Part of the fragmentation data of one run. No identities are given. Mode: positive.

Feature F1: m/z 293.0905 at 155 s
<peaks>
[215.035, 100%]
[260.992, 99%]
[275.010, 63%]
[128.906, 45%]
[197.001, 37%]
[243.006, 15%]
[257.114, 3%]
[229.155, 2%]
[249.198, 2%]
[211.176, 2%]
</peaks>

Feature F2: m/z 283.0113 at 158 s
<peaks>
[177.062, 100%]
[133.027, 72%]
[89.047, 49%]
[265.158, 24%]
[195.114, 17%]
[239.252, 13%]
[221.112, 12%]
[207.217, 7%]
[266.145, 6%]
[208.188, 5%]
[201.078, 5%]
[251.120, 5%]
[209.060, 4%]
[179.151, 3%]
[223.208, 3%]
[250.062, 2%]
[175.000, 2%]
[150.047, 1%]
</peaks>

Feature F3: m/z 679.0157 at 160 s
<peaks>
[268.999, 100%]
[186.996, 48%]
[104.992, 11%]
[351.003, 1%]
</peaks>

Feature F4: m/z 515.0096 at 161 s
<peaks>
[186.996, 100%]
[269.000, 46%]
[104.993, 33%]
</peaks>

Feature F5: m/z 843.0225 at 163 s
<peaks>
[679.020, 100%]
[760.999, 40%]
[514.996, 16%]
[678.096, 7%]
[597.100, 5%]
[759.649, 2%]
</peaks>

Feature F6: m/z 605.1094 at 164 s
<peaks>
[186.996, 100%]
[268.999, 37%]
[104.992, 37%]
[277.095, 17%]
[128.954, 6%]
[299.077, 3%]
[256.072, 2%]
[292.960, 1%]
</peaks>

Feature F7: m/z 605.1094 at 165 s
<peaks>
[350.941, 100%]
[545.036, 27%]
[268.953, 21%]
[523.028, 7%]
[441.112, 5%]
[349.883, 5%]
[277.127, 5%]
[543.616, 1%]
</peaks>

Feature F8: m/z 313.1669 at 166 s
<peaks>
[313.162, 100%]
[181.086, 28%]
[149.018, 23%]
[183.065, 17%]
[106.847, 10%]
[137.056, 10%]
[185.863, 9%]
[117.951, 9%]
</peaks>

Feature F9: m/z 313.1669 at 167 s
<peaks>
[227.061, 100%]
[268.985, 94%]
[295.174, 62%]
[231.164, 51%]
[181.076, 43%]
[281.172, 42%]
[255.136, 29%]
[137.055, 25%]
[239.238, 18%]
[253.221, 16%]
[304.675, 15%]
[201.124, 14%]
[122.922, 13%]
[280.119, 13%]
[243.116, 12%]
[296.210, 11%]
[270.252, 10%]
[277.282, 8%]
</peaks>

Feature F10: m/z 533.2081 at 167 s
<peaks>
[278.099, 100%]
[277.096, 71%]
[279.102, 58%]
[128.954, 8%]
[286.943, 4%]
[476.792, 2%]
[195.224, 2%]
[94.950, 1%]
[275.936, 1%]
[238.212, 1%]
[222.003, 1%]
[104.852, 1%]
[422.360, 1%]
</peaks>

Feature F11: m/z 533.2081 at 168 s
<peaks>
[278.074, 100%]
[277.136, 72%]
[279.065, 61%]
[451.117, 2%]
[369.051, 2%]
[475.049, 2%]
</peaks>

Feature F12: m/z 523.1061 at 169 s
<peaks>
[186.996, 100%]
[104.992, 71%]
[128.954, 17%]
[268.999, 7%]
[277.094, 6%]
[256.071, 3%]
[277.139, 2%]
[374.358, 2%]
[104.961, 2%]
[410.833, 2%]
[254.713, 2%]
[155.890, 2%]
[457.710, 1%]
[193.968, 1%]
</peaks>

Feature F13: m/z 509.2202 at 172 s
<peaks>
[128.954, 100%]
[262.982, 75%]
[104.993, 17%]
[490.945, 15%]
[344.987, 10%]
[254.094, 10%]
[255.097, 10%]
[209.079, 9%]
[175.948, 7%]
[393.084, 7%]
[192.072, 6%]
[193.081, 6%]
[123.042, 6%]
[181.086, 5%]
[223.095, 5%]
[265.107, 5%]
[206.210, 5%]
[195.099, 5%]
</peaks>

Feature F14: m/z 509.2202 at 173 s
<peaks>
[509.216, 100%]
[427.003, 41%]
[344.981, 30%]
[449.326, 22%]
[255.086, 21%]
[491.306, 19%]
[254.116, 10%]
[466.210, 8%]
[500.688, 7%]
[451.377, 7%]
[395.195, 7%]
[323.198, 7%]
[377.347, 7%]
[237.264, 6%]
[435.324, 6%]
[379.202, 6%]
[465.097, 5%]
[421.229, 5%]
</peaks>

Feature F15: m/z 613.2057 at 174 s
<peaks>
[596.521, 100%]
[359.189, 81%]
[553.217, 76%]
[483.309, 67%]
[595.201, 57%]
[531.191, 55%]
[604.699, 50%]
[493.030, 46%]
[555.290, 44%]
[358.251, 35%]
[570.077, 33%]
[581.234, 31%]
[551.210, 30%]
[577.275, 27%]
[481.320, 25%]
[253.215, 24%]
[367.233, 22%]
[383.209, 21%]
</peaks>

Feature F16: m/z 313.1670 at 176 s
<peaks>
[295.088, 100%]
[281.242, 56%]
[255.210, 30%]
[253.053, 21%]
[239.226, 17%]
[271.078, 16%]
[183.111, 15%]
[280.169, 13%]
[237.037, 13%]
[285.165, 12%]
[181.068, 12%]
[269.107, 12%]
[267.300, 11%]
[195.243, 10%]
[211.158, 7%]
[225.229, 7%]
[125.029, 7%]
[139.153, 7%]
</peaks>

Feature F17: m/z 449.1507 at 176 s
<peaks>
[393.088, 100%]
[337.025, 55%]
[449.147, 18%]
[260.993, 10%]
[128.954, 3%]
[147.117, 2%]
[163.015, 1%]
</peaks>

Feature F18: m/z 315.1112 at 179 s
<peaks>
[297.180, 100%]
[283.139, 32%]
[255.147, 30%]
[187.185, 22%]
[269.132, 20%]
[209.112, 17%]
[279.260, 14%]
[257.202, 13%]
[217.128, 13%]
[298.168, 12%]
[133.161, 11%]
[271.304, 9%]
[216.164, 9%]
[273.293, 8%]
[241.087, 8%]
[272.250, 8%]
[233.138, 7%]
[259.270, 7%]
</peaks>

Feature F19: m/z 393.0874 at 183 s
<peaks>
[336.992, 100%]
[375.222, 4%]
[333.222, 2%]
[361.322, 1%]
</peaks>

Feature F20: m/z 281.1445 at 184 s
<peaks>
[249.126, 100%]
[263.140, 46%]
[248.118, 44%]
[281.145, 28%]
[221.113, 23%]
[205.076, 20%]
[206.115, 15%]
[220.017, 11%]
[235.125, 7%]
[245.259, 5%]
[123.100, 4%]
[193.122, 4%]
[264.142, 4%]
[207.153, 3%]
[253.151, 3%]
[223.068, 3%]
[238.926, 3%]
[204.127, 2%]
</peaks>

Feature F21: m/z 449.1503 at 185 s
<peaks>
[393.088, 100%]
[337.025, 58%]
[449.148, 11%]
[260.993, 7%]
</peaks>

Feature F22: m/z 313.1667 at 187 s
<peaks>
[295.180, 100%]
[281.131, 84%]
[280.142, 45%]
[181.053, 21%]
[267.224, 20%]
[253.099, 14%]
[183.033, 13%]
[225.231, 13%]
[285.177, 12%]
[277.146, 12%]
[294.248, 11%]
[296.213, 11%]
[255.200, 9%]
[249.250, 9%]
[271.172, 9%]
[239.177, 8%]
[195.115, 8%]
[123.141, 8%]
</peaks>

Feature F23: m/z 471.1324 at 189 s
<peaks>
[453.227, 100%]
[454.464, 32%]
[411.308, 31%]
[413.212, 27%]
[383.248, 26%]
[439.347, 19%]
[381.201, 18%]
[341.256, 18%]
[339.265, 18%]
[325.267, 18%]
[435.343, 17%]
[209.197, 15%]
[397.270, 15%]
[359.242, 14%]
[283.091, 13%]
[269.127, 13%]
[452.460, 12%]
[453.862, 11%]
</peaks>

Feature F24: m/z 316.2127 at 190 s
<peaks>
[216.114, 100%]
[176.046, 13%]
[102.137, 11%]
[299.139, 7%]
[260.272, 6%]
[184.171, 5%]
[298.266, 4%]
[159.127, 2%]
[257.132, 2%]
[281.236, 1%]
</peaks>

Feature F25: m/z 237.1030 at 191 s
<peaks>
[194.137, 100%]
[219.233, 83%]
[104.130, 24%]
[195.228, 24%]
[177.198, 15%]
[179.136, 14%]
[220.236, 11%]
[191.158, 6%]
[132.136, 6%]
[149.160, 5%]
[171.194, 5%]
[209.193, 5%]
[139.101, 5%]
[175.208, 4%]
[152.183, 4%]
[205.232, 4%]
[192.949, 4%]
[181.131, 3%]
</peaks>

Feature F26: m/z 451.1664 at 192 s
<peaks>
[395.067, 100%]
[387.152, 50%]
[433.130, 48%]
[331.107, 4%]
[395.750, 3%]
[391.065, 3%]
[434.159, 2%]
[377.093, 2%]
[393.222, 1%]
[363.243, 1%]
[369.131, 1%]
[415.211, 1%]
[339.125, 1%]
</peaks>

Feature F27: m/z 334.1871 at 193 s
<peaks>
[317.153, 100%]
[316.178, 96%]
[171.063, 37%]
[101.066, 34%]
[299.109, 26%]
[169.173, 25%]
[115.116, 21%]
[113.110, 21%]
[274.234, 21%]
[149.188, 20%]
[109.124, 20%]
[157.100, 17%]
[111.152, 16%]
[167.137, 13%]
[302.288, 13%]
[141.078, 12%]
[271.281, 12%]
[315.279, 12%]
</peaks>

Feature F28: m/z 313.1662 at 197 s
<peaks>
[295.203, 100%]
[183.075, 22%]
[184.147, 19%]
[267.155, 17%]
[253.164, 16%]
[294.262, 15%]
[277.239, 14%]
[255.172, 13%]
[271.142, 13%]
[239.186, 12%]
[225.226, 12%]
[181.099, 10%]
[296.181, 9%]
[285.242, 8%]
[281.218, 8%]
[195.153, 6%]
[257.038, 6%]
[269.110, 6%]
</peaks>

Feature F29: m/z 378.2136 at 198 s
<peaks>
[99.044, 100%]
[346.141, 81%]
[97.065, 76%]
[360.182, 73%]
[141.092, 69%]
[315.039, 55%]
[169.168, 53%]
[322.901, 52%]
[93.005, 48%]
[366.759, 48%]
[221.079, 46%]
[360.274, 45%]
[118.104, 37%]
</peaks>

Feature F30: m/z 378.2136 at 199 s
<peaks>
[378.219, 100%]
[360.241, 78%]
[361.140, 46%]
[301.164, 20%]
[346.330, 19%]
[343.202, 19%]
[318.290, 14%]
[320.248, 14%]
[115.104, 12%]
[336.189, 9%]
[111.132, 9%]
[333.311, 9%]
[248.082, 8%]
[141.126, 7%]
[157.173, 7%]
[342.231, 7%]
[334.186, 7%]
[332.382, 6%]
</peaks>

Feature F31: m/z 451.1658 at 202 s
<peaks>
[395.091, 100%]
[387.153, 48%]
[433.126, 42%]
[451.172, 13%]
[331.092, 3%]
[377.111, 2%]
[391.066, 2%]
[387.792, 2%]
[338.966, 2%]
[393.246, 1%]
[415.182, 1%]
</peaks>

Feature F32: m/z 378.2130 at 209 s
<peaks>
[360.207, 100%]
[361.275, 83%]
[346.373, 65%]
[97.082, 21%]
[113.105, 18%]
[115.037, 17%]
[99.104, 17%]
[318.176, 15%]
[343.149, 15%]
[141.014, 15%]
[331.653, 12%]
[248.150, 11%]
[101.059, 11%]
[123.105, 9%]
[333.186, 9%]
[315.301, 9%]
[320.248, 8%]
[321.158, 7%]
</peaks>

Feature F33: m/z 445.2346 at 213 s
<peaks>
[428.268, 100%]
[427.229, 34%]
[429.135, 12%]
[385.014, 5%]
[409.232, 4%]
[387.213, 4%]
[401.166, 3%]
[325.285, 3%]
[436.820, 3%]
[313.105, 3%]
[371.147, 3%]
[357.107, 2%]
[253.213, 2%]
[410.279, 2%]
[417.419, 2%]
[369.079, 2%]
[355.213, 2%]
[403.305, 2%]
</peaks>

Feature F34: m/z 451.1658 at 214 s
<peaks>
[395.069, 100%]
[387.166, 54%]
[433.148, 50%]
[451.172, 12%]
[331.154, 4%]
[377.078, 2%]
[391.204, 1%]
[338.958, 1%]
[434.077, 1%]
[393.364, 1%]
</peaks>

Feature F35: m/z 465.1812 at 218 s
<peaks>
[433.134, 100%]
[409.059, 68%]
[387.151, 63%]
[331.104, 4%]
[377.029, 3%]
[447.222, 3%]
[433.782, 3%]
[387.754, 2%]
[409.695, 2%]
[369.169, 1%]
</peaks>

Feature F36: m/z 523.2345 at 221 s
<peaks>
[465.242, 100%]
[463.200, 51%]
[505.316, 44%]
[506.100, 44%]
[487.293, 14%]
[514.733, 13%]
[467.147, 11%]
[435.240, 10%]
[517.316, 9%]
[477.243, 8%]
[479.040, 8%]
[403.196, 7%]
[504.159, 7%]
[393.184, 6%]
[351.188, 6%]
[491.208, 5%]
[449.287, 5%]
[307.112, 5%]
</peaks>

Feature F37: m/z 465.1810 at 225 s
<peaks>
[433.153, 100%]
[387.193, 64%]
[409.133, 46%]
[331.156, 4%]
[408.345, 3%]
[433.778, 3%]
[377.100, 3%]
[387.816, 2%]
[369.163, 1%]
</peaks>

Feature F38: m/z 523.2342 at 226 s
<peaks>
[523.240, 100%]
[465.163, 63%]
[463.177, 13%]
[505.220, 13%]
[506.212, 6%]
[466.277, 3%]
[435.188, 3%]
[323.086, 2%]
[365.114, 2%]
[491.377, 2%]
[433.332, 2%]
[514.834, 2%]
[211.155, 2%]
[438.303, 2%]
[487.469, 2%]
[461.304, 2%]
[479.216, 2%]
[335.206, 2%]
</peaks>

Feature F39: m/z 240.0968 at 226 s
<peaks>
[222.090, 100%]
[209.101, 30%]
[181.179, 7%]
[223.214, 3%]
[154.117, 2%]
[205.216, 1%]
[220.902, 1%]
</peaks>

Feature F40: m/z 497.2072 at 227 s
<peaks>
[419.222, 100%]
[465.210, 59%]
[401.230, 43%]
[479.232, 29%]
[447.188, 21%]
[197.057, 12%]
[441.157, 8%]
[440.196, 4%]
[301.177, 3%]
[409.123, 2%]
[437.183, 2%]
[439.304, 1%]
[371.332, 1%]
[455.176, 1%]
[245.129, 1%]
</peaks>

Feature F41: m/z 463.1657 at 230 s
<peaks>
[407.103, 100%]
[463.168, 38%]
[351.040, 19%]
[275.009, 14%]
[147.117, 1%]
</peaks>

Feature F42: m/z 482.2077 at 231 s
<peaks>
[465.186, 100%]
[464.276, 12%]
[440.221, 8%]
[450.234, 6%]
[404.355, 6%]
[465.906, 4%]
[419.232, 4%]
[433.198, 3%]
[425.163, 3%]
[422.311, 3%]
[409.153, 3%]
[463.375, 2%]
[426.203, 2%]
[386.251, 2%]
[432.191, 2%]
[447.315, 2%]
[423.287, 2%]
[424.344, 2%]
</peaks>

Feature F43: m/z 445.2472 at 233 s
<peaks>
[427.251, 100%]
[428.292, 86%]
[429.161, 36%]
[385.276, 19%]
[371.181, 9%]
[357.220, 9%]
[401.084, 8%]
[313.148, 7%]
[413.325, 7%]
[315.336, 6%]
[436.972, 6%]
[294.712, 6%]
[389.223, 6%]
[387.247, 6%]
[273.329, 6%]
[399.412, 5%]
[367.189, 5%]
[277.347, 5%]
</peaks>

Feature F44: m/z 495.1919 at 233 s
<peaks>
[439.129, 100%]
[369.184, 78%]
[495.191, 71%]
[313.121, 44%]
[195.042, 39%]
[181.027, 24%]
[283.110, 15%]
[179.047, 8%]
[127.016, 8%]
[209.058, 6%]
[383.066, 6%]
[227.048, 4%]
[165.032, 4%]
[245.095, 3%]
[257.058, 3%]
[339.173, 2%]
[175.016, 2%]
[415.178, 2%]
</peaks>

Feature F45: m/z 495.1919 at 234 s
<peaks>
[439.125, 100%]
[369.184, 12%]
[439.850, 3%]
[195.114, 1%]
[313.085, 1%]
[383.079, 1%]
</peaks>

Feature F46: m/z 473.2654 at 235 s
<peaks>
[467.413, 100%]
[425.343, 29%]
[455.201, 7%]
[413.046, 6%]
[409.237, 5%]
[468.141, 4%]
[456.301, 3%]
[461.807, 2%]
[426.261, 2%]
[414.155, 2%]
[415.225, 2%]
[441.116, 1%]
[419.656, 1%]
[352.988, 1%]
[373.368, 1%]
[427.282, 1%]
[388.048, 1%]
[432.010, 1%]
</peaks>

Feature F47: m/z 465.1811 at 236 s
<peaks>
[433.117, 100%]
[387.122, 65%]
[409.108, 49%]
[331.134, 4%]
[465.177, 4%]
[377.052, 3%]
[408.245, 3%]
[433.756, 2%]
[387.792, 2%]
[369.185, 1%]
</peaks>

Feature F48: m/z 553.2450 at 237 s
<peaks>
[495.191, 100%]
[439.129, 55%]
[369.184, 22%]
[523.863, 10%]
[250.007, 10%]
[164.981, 10%]
[145.942, 10%]
[399.665, 10%]
[470.701, 9%]
[184.167, 8%]
[172.222, 8%]
[175.829, 8%]
[90.864, 8%]
</peaks>

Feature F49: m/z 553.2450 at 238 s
<peaks>
[495.174, 100%]
[535.245, 13%]
[493.172, 8%]
[465.322, 7%]
[494.478, 6%]
[544.117, 6%]
[466.316, 4%]
[544.927, 3%]
[475.036, 3%]
[479.249, 3%]
[536.126, 3%]
[517.193, 2%]
[423.297, 2%]
[512.181, 2%]
[365.026, 2%]
[425.150, 2%]
[534.323, 2%]
[481.231, 2%]
</peaks>

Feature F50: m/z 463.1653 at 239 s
<peaks>
[407.103, 100%]
[463.170, 67%]
[351.040, 20%]
[275.009, 14%]
[147.117, 1%]
</peaks>

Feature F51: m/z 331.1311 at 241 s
<peaks>
[275.045, 100%]
[174.988, 63%]
[231.059, 40%]
[313.174, 18%]
[83.050, 11%]
[227.041, 10%]
[181.007, 7%]
[101.025, 5%]
[295.260, 3%]
[314.132, 3%]
[301.155, 3%]
[271.281, 3%]
[285.255, 3%]
[289.156, 2%]
[243.084, 2%]
[303.247, 2%]
[312.242, 2%]
[294.210, 1%]
</peaks>

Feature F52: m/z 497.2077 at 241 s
<peaks>
[419.229, 100%]
[465.179, 57%]
[401.225, 41%]
[479.209, 24%]
[447.205, 23%]
[197.084, 13%]
[441.164, 9%]
[440.167, 5%]
[301.183, 2%]
[371.230, 2%]
[409.234, 1%]
[439.102, 1%]
[401.851, 1%]
[245.115, 1%]
</peaks>

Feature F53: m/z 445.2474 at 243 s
<peaks>
[428.351, 100%]
[427.324, 45%]
[429.093, 8%]
[371.217, 3%]
[385.125, 3%]
[409.264, 3%]
[387.243, 2%]
[327.326, 2%]
[436.954, 2%]
[297.272, 2%]
[313.147, 2%]
[289.213, 1%]
[399.293, 1%]
[219.263, 1%]
[315.225, 1%]
[287.197, 1%]
[423.658, 1%]
[382.314, 1%]
</peaks>

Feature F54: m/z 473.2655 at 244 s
<peaks>
[467.413, 100%]
[425.458, 31%]
[455.234, 8%]
[415.148, 4%]
[427.368, 4%]
[409.061, 4%]
[417.300, 4%]
[456.326, 4%]
[315.083, 3%]
[343.261, 3%]
[461.911, 3%]
[360.128, 3%]
[387.947, 3%]
[397.025, 3%]
[419.750, 2%]
[431.895, 2%]
[364.683, 2%]
[413.069, 2%]
</peaks>

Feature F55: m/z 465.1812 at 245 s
<peaks>
[433.134, 100%]
[387.211, 66%]
[409.141, 46%]
[331.184, 4%]
[433.768, 3%]
[377.133, 2%]
[408.345, 2%]
[409.796, 1%]
</peaks>

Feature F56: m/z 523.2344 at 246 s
<peaks>
[465.153, 100%]
[506.237, 18%]
[463.354, 9%]
[505.349, 5%]
[487.148, 3%]
[491.291, 3%]
[391.326, 3%]
[504.380, 3%]
[447.304, 3%]
[371.343, 3%]
[487.976, 3%]
[461.330, 3%]
[479.438, 2%]
[341.308, 2%]
[446.454, 2%]
[433.052, 2%]
[493.122, 2%]
[460.393, 1%]
</peaks>

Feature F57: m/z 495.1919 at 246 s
<peaks>
[439.130, 100%]
[369.184, 75%]
[495.192, 69%]
[313.121, 44%]
[195.043, 43%]
[181.027, 24%]
[283.110, 14%]
[179.048, 8%]
[127.016, 7%]
[209.058, 6%]
[383.067, 6%]
[227.048, 5%]
[165.032, 4%]
[245.095, 3%]
[257.058, 3%]
[329.116, 2%]
[175.016, 2%]
[339.173, 2%]
</peaks>

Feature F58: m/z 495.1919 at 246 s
<peaks>
[439.113, 100%]
[369.198, 13%]
[439.862, 3%]
[195.097, 2%]
[313.112, 1%]
</peaks>

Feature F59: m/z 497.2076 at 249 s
<peaks>
[419.175, 100%]
[465.145, 56%]
[401.187, 42%]
[479.178, 27%]
[447.123, 22%]
[197.016, 13%]
[441.106, 10%]
[440.135, 6%]
[301.119, 3%]
[371.252, 2%]
[409.104, 2%]
[245.173, 1%]
[439.151, 1%]
</peaks>

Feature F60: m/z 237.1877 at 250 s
<peaks>
[237.188, 100%]
[194.097, 25%]
[192.082, 2%]
[220.074, 1%]
[217.085, 1%]
[109.895, 1%]
[105.935, 1%]
[202.793, 1%]
[93.999, 1%]
[131.958, 1%]
[102.855, 1%]
</peaks>

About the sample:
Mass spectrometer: LTQ Velos ETD
Method: lipidomics LC-MS/MS positive mode
Run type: pooled QC
Project: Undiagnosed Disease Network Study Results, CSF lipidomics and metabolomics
